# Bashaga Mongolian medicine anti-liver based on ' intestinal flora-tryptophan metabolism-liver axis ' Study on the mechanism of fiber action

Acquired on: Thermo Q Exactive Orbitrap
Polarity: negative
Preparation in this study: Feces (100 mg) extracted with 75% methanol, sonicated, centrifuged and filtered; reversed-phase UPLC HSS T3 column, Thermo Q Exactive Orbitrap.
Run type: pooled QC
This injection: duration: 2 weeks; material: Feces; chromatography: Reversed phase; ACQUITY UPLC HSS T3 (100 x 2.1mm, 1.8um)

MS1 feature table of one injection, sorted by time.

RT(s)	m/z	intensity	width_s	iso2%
257	146.9649	1.1e6	9	-
257	201.8013	1.1e6	9	-
257	168.8861	1.0e6	9	-
257	405.2646	9.0e5	20	-
257	143.8640	7.8e5	11	-
257	224.8265	6.7e5	9	-
257	365.2332	6.5e5	9	-
257	243.8990	6.0e5	18	-
257	222.8293	6.0e5	9	-
257	293.1066	5.5e5	9	-
257	553.2840	5.3e5	15	-
257	451.2702	5.3e5	11	-
259	297.1132	3.2e7	9	2
259	360.1089	1.4e7	9	-
259	453.2858	4.5e6	9	4
259	487.3065	2.5e6	11	-
259	265.1445	1.1e6	9	-
259	323.1862	1.0e6	9	-
259	465.3219	7.1e5	9	-
268	291.1238	6.6e5	9	-
270	229.1441	2.0e7	9	1
270	329.0692	8.1e5	9	-
270	225.1492	7.8e5	9	-
270	251.1263	5.9e5	11	-
272	331.2489	4.5e6	13	3
274	214.8795	3.0e6	42	31
274	375.1845	2.9e6	9	3
274	187.8602	1.9e6	9	-
274	189.8572	1.3e6	9	-
274	489.3222	1.2e6	9	-
274	168.8861	1.1e6	11	-
274	257.0817	1.1e6	11	-
274	473.3272	1.0e6	15	-
274	243.8989	9.1e5	46	-
274	122.8929	9.0e5	18	-
274	453.2623	8.8e5	20	6
274	162.8381	8.1e5	11	-
274	143.8640	7.0e5	11	-
274	409.1722	5.7e5	9	-
277	453.2857	1.8e6	9	-
279	471.3114	1.7e6	9	-
279	407.2802	9.1e5	13	-
279	327.2176	7.2e5	11	-
290	267.1602	8.0e5	9	-
290	421.2596	6.1e5	11	-
292	377.2003	6.5e5	13	-
297	473.3271	2.1e6	9	5
297	221.0814	1.1e6	9	-
297	329.2333	1.1e6	24	-
297	484.3027	5.4e5	9	-
299	593.3343	5.5e5	9	-
301	487.3428	7.5e5	11	-
305	293.1760	1.5e6	7	-
305	193.0864	1.1e6	7	-
305	359.1899	7.0e5	9	-
308	407.2803	7.7e5	20	-
308	377.2003	6.1e5	11	-
312	241.8987	3.3e6	51	-
312	195.9053	1.6e6	51	-
316	487.3429	7.7e5	9	-
319	437.2907	1.1e7	9	5
319	391.2853	5.8e6	9	4
319	537.2156	3.2e6	9	7
319	783.5774	1.4e6	9	-
319	146.9648	1.3e6	13	-
319	883.5021	5.7e5	9	-
321	359.1898	7.1e6	11	3
321	257.1757	2.8e6	9	-
321	315.2541	1.7e6	9	-
321	141.8670	1.2e6	11	-
321	160.8410	7.5e5	13	-
321	143.8640	7.4e5	11	-
325	537.2891	1.7e6	11	-
325	471.3115	1.4e6	13	-
325	658.3455	1.2e6	6	-
325	617.3314	5.6e5	9	-
327	595.3500	1.2e7	9	7
332	122.8929	9.1e5	24	-
336	435.2750	1.4e7	9	5
336	389.2697	6.5e6	9	-
336	293.1758	2.0e6	9	-
336	535.1999	1.1e6	11	7
336	499.3066	7.2e5	9	6
338	473.3273	8.1e5	9	-
340	311.2228	6.9e5	17	-
342	313.2384	1.7e6	11	-
345	580.3277	5.9e5	9	-
345	482.2871	5.3e5	9	-
347	197.8072	6.8e6	78	47
347	315.2541	5.9e6	15	2
347	195.8102	5.5e6	78	-
347	201.8013	6.6e5	89	-
347	437.2909	5.4e5	11	-
351	309.1707	1.8e6	11	-
353	473.3271	6.2e6	9	5
353	391.2854	4.1e6	15	3
353	483.2728	4.0e6	20	4
353	536.3228	5.7e5	9	-
355	424.2469	9.6e6	9	3
355	645.4944	7.7e5	22	11
362	420.2504	6.6e5	11	-
362	374.2448	6.5e5	11	-
364	580.3278	6.8e5	11	-
368	438.2625	3.8e6	11	3
368	321.2070	1.9e6	9	-
371	311.2228	1.8e6	11	-
371	239.1286	1.6e6	9	-
371	195.1383	9.3e5	9	-
373	122.8929	1.1e6	22	-
375	293.1759	7.9e5	11	-
377	241.8986	4.8e6	82	25
379	313.2385	3.1e6	17	2
379	195.9053	2.5e6	85	-
381	389.2698	1.2e6	13	-
381	141.8669	5.2e5	139	-
384	457.3324	7.0e6	11	5
384	450.2625	1.4e6	13	-
384	535.2734	1.0e6	11	-
386	471.3115	1.5e6	11	-
390	115.9194	5.9e5	24	-
394	438.2624	3.1e7	11	3
394	538.1873	1.5e6	11	6
394	476.2781	9.7e5	9	-
394	877.5318	9.0e5	7	11
394	506.2498	8.4e5	11	5
397	279.2328	1.4e6	9	-
397	523.2400	6.5e5	11	-
399	102.9475	6.8e5	200	-
399	315.2540	6.7e5	11	-
401	146.9375	3.1e6	198	-
401	564.3307	9.7e5	9	-
401	335.2228	6.8e5	9	-
403	479.3014	8.2e5	9	-
407	476.2781	2.1e6	9	-
407	427.2617	9.6e5	9	27
410	391.2854	5.2e7	9	4
410	307.1914	7.8e6	11	1
410	437.2907	5.7e6	9	4
410	783.5774	5.5e6	9	17
410	491.2101	4.1e6	9	4
410	459.2728	1.4e6	9	-
410	837.4964	7.8e5	9	-
410	289.1809	7.3e5	9	-
410	805.5590	6.9e5	6	-
412	336.8587	2.0e6	26	-
412	580.3278	1.1e6	13	-
412	637.1402	1.0e6	9	-
412	307.8559	7.5e5	74	-
414	389.2698	8.6e6	9	-
414	190.9277	2.8e6	198	-
414	224.9083	1.1e6	148	-
414	471.3114	8.1e5	15	-
416	197.8072	7.7e6	24	-
416	195.8102	6.2e6	24	-
416	564.3305	5.1e6	9	6
416	199.8043	3.5e6	26	-
416	315.2541	1.8e6	9	-
416	467.2778	1.3e6	20	-
416	201.8013	7.9e5	24	-
416	581.3203	6.0e5	6	-
425	455.3167	7.1e6	9	-
425	473.3272	1.1e6	9	-
427	509.2882	4.5e6	20	4
427	295.2277	5.4e5	9	-
431	243.8989	1.3e6	22	-
431	460.2834	1.1e6	9	-
436	134.8935	4.6e6	11	-
436	136.8905	1.4e6	13	-
438	452.2782	7.7e7	9	4
438	552.2030	4.8e6	9	6
438	905.5629	4.4e6	9	-
438	520.2655	1.8e6	11	-
438	349.2383	1.6e6	9	-
438	537.2557	8.3e5	13	-
438	927.5449	5.3e5	9	-
440	311.2227	2.1e6	11	-
442	279.2328	5.9e5	13	-
442	323.2226	5.3e5	15	-
444	373.2053	1.4e6	20	-
447	540.3307	1.2e7	9	5
447	557.3205	1.1e6	9	-
447	271.2279	7.9e5	11	-
449	467.2778	8.9e6	20	4
451	309.2072	1.7e6	9	-
455	566.3460	7.6e5	9	-
457	295.2277	2.6e6	9	-
457	122.8929	1.0e6	15	-
460	561.3278	6.2e5	9	-
462	478.2939	2.9e6	11	4
462	455.3168	2.8e6	11	-
464	436.2833	5.9e6	9	-
466	523.3118	6.8e5	9	8
468	457.3333	6.4e5	9	-
471	566.3463	5.1e6	11	6
473	363.2543	1.8e6	7	-
473	233.1544	1.3e6	11	-
481	466.2937	4.2e6	9	4
481	453.3011	5.3e5	6	-
484	313.2384	1.4e6	9	-
484	365.2304	7.4e5	11	-
486	297.2434	2.7e7	11	2
486	397.1683	1.9e6	11	8
486	462.2992	1.2e6	11	-
486	328.2493	8.6e5	9	-
492	537.3279	1.6e6	11	-
492	496.2683	1.4e6	11	4
494	243.8991	2.9e6	33	-
494	407.3167	1.3e6	9	-
494	245.8946	1.1e6	33	-
499	476.2783	9.8e5	13	-
499	564.3330	7.2e5	13	-
505	457.3325	1.2e6	9	-
505	385.2750	5.7e5	9	-
505	507.3173	5.7e5	15	-
510	377.2699	6.6e6	9	-
510	407.3168	1.5e6	9	-
510	375.2543	7.1e5	9	-
510	117.9274	7.1e5	72	-
512	537.3281	2.4e6	9	6
512	279.2329	9.5e5	11	-
512	399.2537	7.8e5	11	-
514	361.2749	6.0e5	9	-
514	299.0956	5.4e5	9	-
516	563.3435	1.3e6	11	-
521	342.2649	7.8e5	11	-
523	560.1929	5.8e5	6	-
523	521.2208	5.7e5	9	-
527	269.2122	5.7e6	9	-
529	480.3097	4.2e6	9	4
529	441.3010	1.0e6	7	-
531	563.3435	1.2e6	11	9
533	299.2591	6.5e7	9	2
533	399.1842	1.6e7	9	4
533	367.2465	2.1e6	9	-
533	484.1621	1.7e6	8	7
533	460.1010	1.3e6	9	-
533	424.1242	1.1e6	11	68
533	462.0979	1.1e6	9	29
533	439.2466	1.0e6	13	-
533	418.1585	8.6e5	9	30
533	397.1896	7.4e5	13	-
533	382.1819	5.5e5	11	-
536	134.8935	1.8e7	11	-
536	136.8906	5.8e6	11	-
536	493.2937	4.3e6	26	4
536	135.8937	2.0e6	11	33
536	265.1480	9.0e5	11	-
536	132.8991	8.8e5	11	-
536	132.8667	5.5e5	15	-
538	146.9649	6.4e6	11	-
538	243.8991	3.6e6	17	-
538	604.1947	1.3e6	8	88
538	568.2174	9.1e5	6	-
538	161.9126	7.8e5	11	-
538	216.8801	7.4e5	8	-
538	150.8885	7.3e5	11	-
538	128.0090	6.5e5	71	-
540	353.2123	2.5e6	6	-
540	245.8946	1.2e6	19	15
542	403.2854	7.1e5	15	-
544	391.2856	3.4e6	9	-
546	568.3619	3.2e6	11	6
546	521.3332	3.2e6	9	-
546	363.2906	2.0e6	11	-
546	297.1530	7.9e5	26	6
555	295.2278	1.2e6	9	-
555	397.1687	1.0e6	9	-
555	297.2434	6.5e5	9	-
555	445.3325	5.7e5	9	-
557	136.8906	4.8e6	9	-
557	477.3435	2.3e6	11	-
557	116.9197	8.0e5	41	-
557	433.3324	6.1e5	11	-
559	134.8935	1.4e7	11	-
559	146.9649	7.5e6	8	-
559	271.2279	3.5e6	8	-
559	464.3147	2.4e6	8	-
559	135.8937	1.7e6	8	29
559	128.0090	9.2e5	24	-
559	557.2939	7.9e5	6	-
559	132.8991	7.1e5	13	-
559	150.8885	5.9e5	8	-
561	439.2467	2.0e6	15	2
561	116.9198	7.1e5	6	-
563	521.3332	2.0e6	9	-
563	475.3431	6.0e5	9	-
566	595.3849	1.0e6	9	9
566	547.3489	9.9e5	9	-
570	435.3480	1.3e6	11	5
572	389.3063	7.3e5	13	4
574	469.2572	7.7e5	26	5
576	403.2854	8.5e5	9	-
579	405.3010	7.3e6	8	4
579	297.2434	2.5e6	8	-
579	505.2265	9.4e5	6	-
581	453.1951	6.8e6	8	5
581	128.0090	7.6e5	8	-
583	547.3489	2.1e6	11	6
583	377.3061	1.0e6	8	-
583	100.9323	9.9e5	11	-
587	134.8935	1.2e7	21	-
587	136.8906	4.1e6	17	-
587	135.8936	1.4e6	15	-
587	545.3921	1.3e6	6	6
587	128.0090	9.4e5	11	-
587	555.2781	5.8e5	9	-
589	271.2280	1.1e7	9	1
589	377.1426	4.7e6	9	-
589	339.2152	8.0e5	9	-
589	462.1204	6.3e5	9	-
589	396.1164	5.3e5	9	-
589	371.1531	5.3e5	9	-
591	439.2855	1.7e6	9	-
591	285.2436	1.0e6	11	-
591	465.3125	7.7e5	6	-
591	469.3323	6.6e5	6	-
596	623.4164	7.9e5	9	-
596	473.3274	5.8e5	9	-
600	441.3012	3.5e6	9	-
600	327.1270	1.7e6	9	-
604	116.9200	1.3e6	15	-
606	434.2734	6.0e5	9	-
609	136.8906	2.8e6	32	-
609	100.9323	2.0e6	26	-
609	297.2435	1.4e6	9	-
609	135.8937	9.3e5	36	-
609	113.9250	5.9e5	43	-
611	427.1581	2.0e6	9	-
611	216.8533	9.6e5	96	-
611	417.3012	9.4e5	6	-
615	391.3219	7.8e6	8	4
615	353.1426	1.6e6	8	-
615	437.3271	6.8e5	8	-
619	116.9199	1.4e6	15	-
621	339.2328	5.9e7	9	3
624	403.1581	9.0e6	8	3
624	488.1360	1.1e6	6	-
626	113.9250	9.1e5	13	-
626	112.9844	7.6e5	36	-
628	341.1425	7.9e6	9	-
628	392.3171	6.8e5	6	-
632	114.9328	1.7e6	30	-
634	379.1582	5.7e7	9	3
634	116.9273	3.6e7	24	2
634	455.2108	8.5e6	6	-
634	100.9323	5.4e6	11	-
634	117.9274	4.3e6	21	-
634	429.1737	2.8e6	9	6
634	377.1639	2.8e6	6	-
634	549.3644	2.7e6	9	-
634	511.3097	1.6e6	9	-
634	165.0184	8.2e5	9	-
634	429.1950	7.8e5	11	19
634	454.2033	7.5e5	6	-
634	248.9603	7.2e5	11	-
634	316.9479	7.1e5	9	-
634	101.9324	6.6e5	34	-
634	395.1529	6.0e5	9	-
636	136.8905	5.4e6	19	-
636	116.9197	3.9e6	36	-
636	113.9250	1.5e6	11	-
636	464.1355	1.3e6	13	4
636	117.9178	1.1e6	30	-
636	135.9698	7.7e5	19	-
638	431.3165	1.4e6	9	-
638	475.3430	6.4e5	9	-
638	575.2680	5.4e5	6	-
641	299.2591	8.3e5	6	-
647	100.9323	3.6e6	26	-
649	549.3642	6.0e5	9	-
656	567.4627	5.9e5	9	-
660	201.9054	9.2e5	47	-
660	149.9934	5.6e5	47	-
664	117.9178	8.1e5	17	-
666	128.0090	2.7e6	58	-
666	137.8907	1.4e6	19	-
666	212.9872	1.0e6	38	-
666	405.1737	9.4e5	8	-
666	129.9746	7.2e5	75	-
666	150.8885	6.3e5	11	-
666	194.9052	6.0e5	8	-
668	445.3323	2.5e6	9	-
668	299.2590	8.9e5	8	-
670	312.8361	1.0e6	43	-
675	355.1582	1.5e7	6	2
675	117.9178	1.5e6	13	-
675	440.1356	1.2e6	11	-
675	431.1893	9.7e5	8	-
675	353.1637	7.0e5	6	-
677	144.9223	1.1e7	81	2
677	132.9223	2.3e6	49	-
677	101.9324	1.1e6	40	-
683	146.9648	1.4e7	77	-
683	419.3530	2.3e6	9	-
683	397.3321	7.0e5	11	-
683	482.3489	6.2e5	9	-
685	134.8935	3.7e7	34	-
685	381.1737	2.8e7	6	3
685	116.9272	2.0e7	13	-
685	136.8905	1.2e7	30	-
